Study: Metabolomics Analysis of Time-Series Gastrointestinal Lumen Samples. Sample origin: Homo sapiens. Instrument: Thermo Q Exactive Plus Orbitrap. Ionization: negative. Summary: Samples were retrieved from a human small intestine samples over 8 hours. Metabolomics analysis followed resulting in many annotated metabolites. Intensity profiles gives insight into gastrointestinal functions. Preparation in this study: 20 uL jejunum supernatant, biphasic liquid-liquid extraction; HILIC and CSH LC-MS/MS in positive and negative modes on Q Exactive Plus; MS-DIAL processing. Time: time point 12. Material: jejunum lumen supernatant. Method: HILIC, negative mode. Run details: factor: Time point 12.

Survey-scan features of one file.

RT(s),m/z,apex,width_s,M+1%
396,61.987,2.0e5,5,-
397,116.927,3.6e5,7,-
397,496.267,2.5e5,2,24
397,363.164,1.4e5,3,43
397,193.035,7.8e4,3,-
398,140.009,1.8e5,1,-
398,229.080,1.1e5,2,22
398,611.378,5.8e5,3,38
398,142.024,3.3e5,1,-
398,189.029,1.6e5,3,10
398,599.319,2.4e5,2,35
398,574.323,2.1e5,3,31
399,483.259,9.7e4,2,32
399,336.158,8.7e4,3,33
399,266.089,8.0e4,2,-
399,142.024,5.1e5,4,5
399,116.927,3.9e5,3,-
399,140.009,3.6e5,4,5
399,596.147,2.4e5,4,27
399,229.033,1.4e5,3,-
399,291.032,7.8e4,3,-
399,97.003,1.9e5,4,-
399,530.278,1.5e5,2,36
400,440.250,1.0e5,4,24
400,345.972,9.5e4,4,16
400,462.176,5.8e5,2,25
400,129.018,1.3e5,6,-
400,144.922,1.1e5,29,-
401,229.071,1.2e5,4,15
401,493.145,1.3e5,3,27
401,65.013,1.2e5,3,-
402,314.208,2.9e5,2,15
402,166.016,2.9e5,3,5
402,350.184,2.1e5,2,17
402,334.177,7.6e4,2,-
402,505.182,2.0e5,2,25
402,411.260,1.4e5,4,22
402,571.287,1.1e5,2,-
402,201.087,7.6e4,4,-
403,160.840,3.2e5,9,-
403,227.103,1.2e5,4,11
403,112.984,3.5e5,6,-
404,116.927,3.9e5,3,-
404,525.305,1.5e5,2,29
404,129.018,1.3e5,8,-
404,356.174,1.6e5,3,37
404,259.075,1.2e5,3,11
405,160.841,4.1e5,3,-
405,112.984,3.8e5,6,3
405,139.025,2.6e5,5,-
405,159.028,1.0e5,5,-
405,65.013,1.3e5,2,-
405,567.316,2.0e5,5,34
405,300.192,8.1e4,2,-
406,364.167,8.3e4,2,32
407,61.987,2.0e5,8,-
407,327.134,1.7e5,5,18
407,183.015,3.0e5,6,6
407,160.841,4.3e5,1,-
407,448.160,3.7e5,4,24
407,65.013,1.1e5,2,-
408,344.156,1.5e5,3,44
408,578.318,1.4e5,2,31
408,265.132,1.3e5,5,15
408,173.003,7.8e4,18,-
408,213.879,1.5e5,13,-
408,315.832,1.0e5,2,-
409,261.891,1.8e5,2,-
409,221.841,1.3e5,3,-
409,169.833,1.3e5,3,-
409,297.868,1.2e5,2,-
409,263.889,1.2e5,2,-
409,167.835,1.1e5,3,-
409,132.866,5.6e5,9,-
409,205.838,5.2e5,2,-
409,221.902,4.6e5,2,-
409,485.165,4.6e5,3,29
409,201.801,4.1e5,2,-
409,207.836,3.7e5,2,-
409,193.814,2.8e5,2,-
409,219.844,2.0e5,3,-
409,177.912,1.9e5,2,-
409,172.841,1.9e5,1,-
409,256.821,1.8e5,3,-
409,253.826,1.7e5,3,-
409,258.818,1.7e5,3,13
409,174.838,1.7e5,1,-
409,223.899,1.4e5,2,-
409,179.839,1.4e5,1,-
409,209.833,1.1e5,2,-
409,271.082,1.1e5,22,-
409,299.865,9.8e4,2,-
409,261.812,9.6e4,2,-
409,125.872,9.0e4,2,-
409,660.341,8.6e4,2,-
409,452.191,8.5e4,2,-
410,493.145,4.4e5,2,27
410,545.251,3.9e5,2,29
410,351.038,3.8e5,3,15
410,191.055,3.7e5,4,7
